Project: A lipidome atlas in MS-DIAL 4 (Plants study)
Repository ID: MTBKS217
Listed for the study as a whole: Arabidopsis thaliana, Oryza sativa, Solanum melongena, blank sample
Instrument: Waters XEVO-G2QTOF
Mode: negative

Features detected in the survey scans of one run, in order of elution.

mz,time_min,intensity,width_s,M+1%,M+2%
693.453,10.25,5.4e2,3,53,-
187.937,10.25,2.8e2,2,-,-
136.051,10.25,4.8e2,4,-,-
144.884,10.25,4.7e2,5,-,-
219.845,10.25,4.2e2,6,-,-
127.055,10.26,2.8e2,3,-,-
110.037,10.27,6.1e2,2,-,-
159.977,10.28,4.7e2,5,-,-
257.824,10.28,3.6e2,4,-,-
694.457,10.28,3.0e2,4,-,-
952.520,10.28,5.5e2,3,-,-
187.941,10.28,3.7e2,8,-,-
255.824,10.28,3.4e2,8,-,-
204.943,10.29,2.5e2,2,-,-
696.470,10.29,3.2e2,4,-,-
106.042,10.30,4.4e2,5,-,-
691.425,10.30,3.0e2,6,-,-
110.043,10.30,3.0e2,2,-,-
156.896,10.30,2.7e2,3,-,-
231.933,10.30,4.4e2,3,-,-
245.949,10.30,3.7e2,4,-,-
101.934,10.30,3.7e2,8,-,-
144.879,10.31,4.1e2,1,-,-
219.849,10.31,3.9e2,2,-,-
144.923,10.31,3.7e2,3,-,-
938.535,10.31,8.0e2,3,68,-
951.526,10.31,6.6e2,1,-,-
673.471,10.31,3.6e2,2,-,-
699.502,10.32,3.2e2,2,-,-
136.053,10.32,3.2e2,2,-,-
156.984,10.32,2.7e2,2,-,-
696.460,10.32,5.2e2,2,-,-
697.479,10.32,3.8e2,2,-,-
119.946,10.33,2.9e2,1,-,-
162.893,10.33,3.2e2,5,-,-
139.053,10.33,2.8e2,3,-,-
159.892,10.33,3.2e2,2,-,-
951.514,10.34,5.1e2,2,-,-
672.471,10.35,4.7e2,9,-,-
136.049,10.35,4.4e2,1,-,-
148.051,10.35,3.2e2,3,-,-
139.005,10.36,3.0e2,3,-,-
156.981,10.36,2.5e2,2,-,-
123.059,10.36,5.6e2,3,-,-
673.485,10.36,4.8e2,3,-,-
226.899,10.36,3.0e2,4,-,-
107.026,10.36,2.8e2,3,-,-
137.035,10.36,2.4e2,3,-,-
322.716,10.36,3.4e2,3,-,-
670.450,10.36,3.1e2,5,-,-
150.065,10.37,4.2e2,2,-,-
110.037,10.37,3.0e2,1,-,-
142.881,10.37,3.5e2,9,-,-
127.048,10.37,3.5e2,3,-,-
182.839,10.38,2.6e2,4,-,-
197.811,10.38,4.6e2,2,-,-
144.880,10.39,8.2e2,2,-,-
669.451,10.39,5.7e2,6,-,-
696.465,10.39,4.2e2,5,-,-
320.720,10.40,2.4e2,3,-,-
101.934,10.41,2.8e2,3,-,-
106.039,10.43,4.2e2,5,-,-
255.822,10.43,4.0e2,1,-,-
150.066,10.43,3.6e2,3,-,-
197.808,10.43,3.1e2,4,-,-
130.993,10.43,2.6e2,4,-,-
124.051,10.43,4.3e2,7,-,-
134.035,10.43,4.2e2,2,-,-
146.968,10.43,3.6e2,5,-,-
219.844,10.44,2.9e2,1,-,-
106.042,10.44,5.0e2,2,-,-
221.844,10.44,2.6e2,6,-,-
162.894,10.44,2.6e2,3,-,-
139.009,10.44,2.6e2,2,-,-
127.052,10.44,2.5e2,3,-,-
146.963,10.45,3.8e2,5,-,-
257.818,10.45,3.0e2,4,-,-
159.891,10.45,2.5e2,4,-,-
112.998,10.46,3.1e2,1,-,-
696.475,10.46,3.0e2,2,-,-
148.051,10.46,2.9e2,2,-,-
219.847,10.47,4.0e2,2,-,-
938.543,10.48,8.2e2,1,49,-
231.930,10.48,3.5e2,3,-,-
187.942,10.49,4.9e2,5,-,-
138.065,10.49,2.5e2,4,-,-
669.444,10.49,4.6e2,2,-,-
136.051,10.49,4.0e2,4,-,-
110.041,10.49,3.5e2,3,-,-
148.051,10.49,2.5e2,1,-,-
243.949,10.50,2.8e2,3,-,-
130.039,10.50,2.8e2,2,-,-
127.049,10.50,4.4e2,3,-,-
195.811,10.50,4.0e2,2,-,-
146.962,10.51,4.3e2,2,-,-
696.471,10.51,4.9e2,5,72,-
669.457,10.51,4.3e2,2,-,-
951.514,10.51,4.1e2,3,85,-
121.040,10.51,2.6e2,4,-,-
673.472,10.51,2.5e2,3,-,-
137.035,10.52,3.7e2,3,-,-
112.998,10.53,3.7e2,2,-,-
245.946,10.53,3.0e2,5,-,-
190.888,10.54,2.9e2,1,-,-
694.457,10.54,2.4e2,2,-,-
699.504,10.54,2.7e2,3,-,-
243.954,10.55,4.7e2,2,-,-
125.034,10.56,2.9e2,4,-,-
672.473,10.57,4.3e2,1,-,-
107.025,10.57,2.8e2,4,-,-
377.275,10.57,2.7e2,2,-,-
124.050,10.57,6.2e2,2,-,-
257.816,10.57,2.9e2,3,-,-
226.898,10.59,2.7e2,1,-,-
150.069,10.59,2.6e2,2,-,-
694.463,10.59,5.5e2,2,-,-
485.283,10.59,3.8e2,3,-,-
696.470,10.59,3.8e2,2,-,-
110.038,10.59,3.3e2,1,-,-
159.979,10.60,5.5e2,6,-,-
146.964,10.60,2.9e2,4,-,-
110.032,10.60,2.7e2,1,-,-
697.477,10.60,3.6e2,5,-,-
110.043,10.60,2.7e2,3,-,-
106.041,10.61,6.9e2,3,-,-
156.892,10.61,2.4e2,2,-,-
136.050,10.61,4.2e2,2,-,-
190.887,10.61,2.5e2,2,-,-
130.991,10.61,2.5e2,4,-,-
148.051,10.62,3.5e2,3,-,-
219.845,10.62,3.6e2,5,-,-
693.453,10.63,4.9e2,10,-,-
142.882,10.63,3.9e2,9,-,-
231.933,10.63,3.8e2,6,-,-
672.475,10.63,3.2e2,2,-,-
124.055,10.63,2.5e2,2,-,-
819.530,10.63,2.4e2,4,-,-
121.042,10.63,4.1e2,1,-,-
322.714,10.63,3.7e2,3,-,-
137.031,10.63,3.0e2,2,-,-
195.811,10.63,2.9e2,6,-,-
123.055,10.64,4.6e2,5,-,-
146.969,10.64,3.3e2,1,-,-
485.294,10.64,3.2e2,3,-,-
672.468,10.64,4.7e2,3,-,-
255.826,10.64,3.8e2,2,-,-
160.893,10.64,2.9e2,2,-,-
245.944,10.65,3.2e2,3,-,-
138.071,10.65,2.7e2,2,-,-
150.065,10.65,2.7e2,2,-,-
139.053,10.65,2.5e2,2,-,-
377.278,10.65,2.4e2,2,-,-
669.449,10.65,4.3e2,3,-,-
187.941,10.65,4.0e2,2,-,-
144.884,10.65,3.8e2,3,-,-
159.893,10.65,2.7e2,3,-,-
127.048,10.66,2.7e2,2,-,-
698.479,10.66,2.5e2,3,-,-
938.530,10.66,5.8e2,2,-,-
951.517,10.66,4.2e2,5,-,-
320.716,10.66,2.8e2,2,-,-
144.880,10.67,6.0e2,3,-,-
696.472,10.67,4.2e2,2,-,-
160.890,10.67,2.5e2,2,-,-
224.896,10.67,3.8e2,2,-,-
137.033,10.67,3.1e2,1,-,-
150.069,10.67,2.9e2,2,-,-
255.823,10.67,2.8e2,3,-,-
110.032,10.67,2.7e2,2,-,-
697.471,10.68,3.3e2,3,-,-
148.053,10.68,3.4e2,2,-,-
485.281,10.68,2.6e2,3,-,-
134.033,10.68,3.9e2,3,-,-
939.540,10.69,4.0e2,3,-,-
226.896,10.69,3.6e2,2,-,-
137.007,10.69,2.8e2,1,-,-
320.713,10.70,3.2e2,3,-,-
158.891,10.70,2.6e2,2,-,-
162.895,10.70,2.5e2,4,-,-
195.812,10.71,5.0e2,2,-,-
136.050,10.71,3.9e2,3,-,-
112.985,10.71,3.4e2,2,-,-
697.489,10.71,2.8e2,1,-,-
673.481,10.71,4.6e2,4,-,-
146.967,10.71,4.2e2,2,-,-
377.270,10.71,3.0e2,2,-,-
257.817,10.71,2.6e2,4,-,-
694.461,10.71,2.4e2,3,-,-
219.849,10.72,3.9e2,3,-,-
201.958,10.72,3.0e2,5,-,-
317.827,10.72,2.7e2,3,-,-
187.942,10.72,4.7e2,2,-,-
245.944,10.72,3.4e2,3,-,-
697.478,10.72,3.0e2,1,-,-
249.978,10.72,3.0e2,2,-,-
139.010,10.72,2.7e2,1,-,-
159.891,10.73,2.7e2,2,-,-
320.717,10.73,2.6e2,5,-,-
257.820,10.73,2.9e2,4,-,-
197.810,10.73,2.6e2,2,-,-
142.881,10.74,3.5e2,4,-,-
258.901,10.74,3.3e2,2,-,-
146.963,10.74,3.0e2,2,-,-
136.055,10.74,5.4e2,2,-,-
699.481,10.74,4.0e2,4,-,-
697.490,10.74,4.0e2,1,-,-
102.931,10.75,3.5e2,1,-,-
669.445,10.76,5.8e2,4,-,-
672.471,10.76,5.1e2,3,-,-
160.894,10.76,2.7e2,3,-,-
121.039,10.76,2.4e2,2,-,-
696.475,10.77,4.4e2,9,-,-
187.941,10.77,3.9e2,4,-,-
245.950,10.77,3.8e2,2,-,-
195.809,10.77,3.7e2,4,-,-
672.479,10.77,3.7e2,3,-,-
219.845,10.78,4.0e2,2,-,-
696.458,10.78,3.7e2,2,-,-
148.046,10.78,2.8e2,3,-,-
322.712,10.78,2.6e2,3,-,-
224.897,10.78,2.5e2,3,-,-
136.051,10.78,3.8e2,10,-,-
669.456,10.79,5.2e2,3,-,-
195.812,10.79,2.5e2,4,-,-
197.805,10.80,3.3e2,4,-,-
150.066,10.80,3.1e2,2,-,-
938.522,10.80,5.2e2,2,-,-
115.920,10.81,2.5e2,3,-,-
255.825,10.81,4.9e2,4,-,-
159.977,10.81,4.3e2,5,-,-
951.520,10.81,3.6e2,2,-,-
697.492,10.81,3.0e2,3,-,-
697.479,10.82,4.3e2,7,-,-
107.024,10.82,2.8e2,4,-,-
142.881,10.83,2.8e2,3,-,-
939.533,10.83,5.4e2,2,-,-
231.933,10.83,5.2e2,5,-,-
127.050,10.83,4.0e2,1,-,-
693.462,10.83,3.2e2,3,-,-
672.444,10.83,2.6e2,2,-,-
324.709,10.83,2.6e2,1,-,-
669.459,10.83,4.6e2,1,-,-
112.999,10.84,2.5e2,3,-,-
937.533,10.84,6.0e2,2,69,-
185.913,10.84,2.7e2,1,-,-
148.052,10.85,4.1e2,6,-,-
101.933,10.85,3.7e2,3,-,-
322.715,10.86,3.0e2,5,-,-
130.040,10.86,2.6e2,11,-,-
699.502,10.86,2.4e2,3,-,-
669.447,10.86,5.0e2,2,-,-
672.467,10.86,4.2e2,5,-,-
159.980,10.86,4.2e2,2,-,-
144.921,10.86,3.4e2,1,-,-
938.544,10.87,5.5e2,1,-,-
245.947,10.88,4.9e2,2,-,-
485.279,10.88,2.9e2,6,-,-
110.043,10.88,3.1e2,1,-,-
142.881,10.89,3.8e2,4,-,-
127.049,10.89,3.9e2,2,-,-
162.894,10.89,3.6e2,4,-,-
137.006,10.89,3.1e2,2,-,-
112.986,10.89,2.6e2,3,-,-
144.924,10.89,2.6e2,2,-,-
231.931,10.89,5.7e2,5,-,-
187.944,10.89,4.9e2,2,-,-
257.819,10.89,2.8e2,4,-,-
124.052,10.90,5.3e2,4,-,-
125.034,10.91,3.6e2,2,-,-
110.037,10.91,3.5e2,2,-,-
101.934,10.91,2.7e2,4,-,-
670.446,10.91,2.7e2,3,-,-
938.527,10.91,5.0e2,2,-,-
224.898,10.92,2.7e2,3,-,-
150.067,10.92,3.2e2,5,-,-
322.712,10.92,3.1e2,2,-,-
673.483,10.92,3.0e2,2,-,-
113.034,10.93,2.6e2,3,-,-
134.037,10.93,3.0e2,2,-,-
243.950,10.94,2.9e2,6,-,-
162.891,10.94,2.8e2,1,-,-
187.943,10.95,3.6e2,6,-,-
377.274,10.95,3.2e2,3,-,-
219.845,10.95,2.8e2,6,-,-
951.513,10.95,2.7e2,3,-,-
693.452,10.95,4.8e2,8,-,-
112.983,10.95,3.3e2,2,-,-
696.482,10.96,4.0e2,3,-,-
224.901,10.96,3.3e2,2,-,-
123.058,10.96,3.8e2,4,-,-
255.822,10.96,3.7e2,2,-,-
134.037,10.97,4.5e2,3,-,-
257.820,10.97,3.6e2,5,-,-
197.807,10.97,3.3e2,5,-,-
672.470,10.97,4.0e2,11,-,-
127.051,10.97,3.2e2,4,-,-
195.809,10.97,2.6e2,2,-,-
159.973,10.98,4.6e2,4,-,-
146.970,10.98,3.7e2,2,-,-
322.714,10.98,2.9e2,4,-,-
148.051,10.98,2.6e2,4,-,-
951.531,10.99,3.7e2,2,77,-
696.468,10.99,3.2e2,5,-,-
669.448,10.99,6.3e2,2,-,-
697.486,10.99,4.4e2,2,-,-
485.275,11.00,3.2e2,2,-,-
185.907,11.00,2.7e2,2,-,-
195.813,11.00,2.5e2,3,-,-
144.881,11.00,4.8e2,5,-,-
377.279,11.01,2.7e2,3,-,-
693.459,11.01,2.7e2,2,-,-
240.874,11.01,2.5e2,2,-,-
320.715,11.01,2.5e2,2,-,-
112.997,11.02,2.6e2,2,-,-
219.848,11.02,3.4e2,3,-,-
693.442,11.03,3.4e2,3,-,-
150.066,11.03,3.3e2,4,-,-
123.053,11.03,2.7e2,3,-,-
159.978,11.03,4.0e2,3,-,-
101.931,11.03,2.4e2,2,-,-
182.836,11.03,2.4e2,4,-,-
938.536,11.04,7.8e2,1,85,-
951.515,11.04,5.0e2,1,-,-
697.475,11.04,3.3e2,2,-,-
670.456,11.04,2.6e2,6,-,-
125.037,11.04,2.6e2,3,-,-
320.713,11.06,3.5e2,2,-,-
120.054,11.06,2.6e2,2,-,-
137.033,11.06,3.0e2,2,-,-
819.533,11.06,7.4e2,1,-,-
939.556,11.06,4.1e2,2,-,-
952.515,11.06,2.8e2,2,-,-
110.038,11.07,4.6e2,5,-,-
142.881,11.07,4.2e2,2,-,-
938.521,11.07,3.6e2,2,-,-
127.046,11.07,2.9e2,4,-,-
226.897,11.07,2.7e2,3,-,-
134.035,11.07,2.6e2,2,-,-
245.952,11.07,3.6e2,2,-,-
255.822,11.07,3.2e2,9,-,-
112.999,11.07,2.7e2,4,-,-
101.930,11.08,3.0e2,2,-,-
156.895,11.08,3.0e2,4,-,-
134.033,11.08,2.9e2,6,-,-
231.933,11.09,4.8e2,2,-,-
148.049,11.09,4.0e2,4,-,-
219.843,11.09,2.8e2,3,-,-
146.879,11.09,2.8e2,2,-,-
146.965,11.09,5.7e2,2,-,-
159.976,11.09,4.2e2,2,-,-
428.637,11.09,2.5e2,2,-,-
212.844,11.10,2.5e2,2,-,-
670.455,11.11,3.9e2,2,-,-
697.485,11.11,3.7e2,6,-,-
187.938,11.11,4.0e2,2,-,-
243.950,11.12,2.8e2,2,-,-
673.483,11.13,2.8e2,2,-,-
124.048,11.14,4.6e2,2,-,-
146.967,11.14,3.9e2,2,-,-
221.844,11.14,2.5e2,4,-,-
182.835,11.14,2.7e2,2,-,-
377.273,11.14,2.6e2,8,-,-
120.057,11.14,2.6e2,3,-,-
219.845,11.15,3.3e2,1,-,-
134.037,11.15,3.0e2,3,-,-
257.816,11.15,2.8e2,3,-,-
669.440,11.15,3.6e2,3,-,-
142.879,11.15,2.8e2,4,-,-
130.042,11.15,3.1e2,2,-,-
231.933,11.16,3.7e2,4,-,-
136.052,11.16,2.7e2,3,-,-
952.516,11.17,3.4e2,2,-,-
101.934,11.17,3.2e2,4,-,-
937.538,11.18,4.8e2,3,-,-
197.809,11.18,3.9e2,3,-,-
110.036,11.18,3.2e2,5,-,-
696.464,11.18,3.3e2,3,-,-
125.034,11.18,2.8e2,4,-,-
124.053,11.19,4.2e2,2,-,-
136.050,11.19,3.3e2,6,-,-
144.924,11.19,2.8e2,3,-,-
162.892,11.20,2.6e2,3,-,-
672.463,11.20,5.2e2,2,-,-
123.054,11.20,4.2e2,4,-,-
142.882,11.21,4.3e2,3,-,-
160.890,11.21,2.8e2,1,-,-
320.717,11.21,2.6e2,4,-,-
377.273,11.21,2.4e2,2,-,-
130.993,11.23,3.6e2,2,-,-
231.933,11.23,3.4e2,3,-,-
322.713,11.24,2.5e2,3,-,-
150.066,11.24,3.1e2,6,-,-
102.929,11.25,2.4e2,1,-,-
938.542,11.25,3.0e2,2,-,-
187.937,11.26,5.2e2,2,-,-
670.459,11.26,4.9e2,2,-,-
672.478,11.26,3.8e2,2,-,-
120.057,11.26,2.9e2,3,-,-
937.539,11.26,3.0e2,3,-,-
669.447,11.26,6.1e2,5,-,-
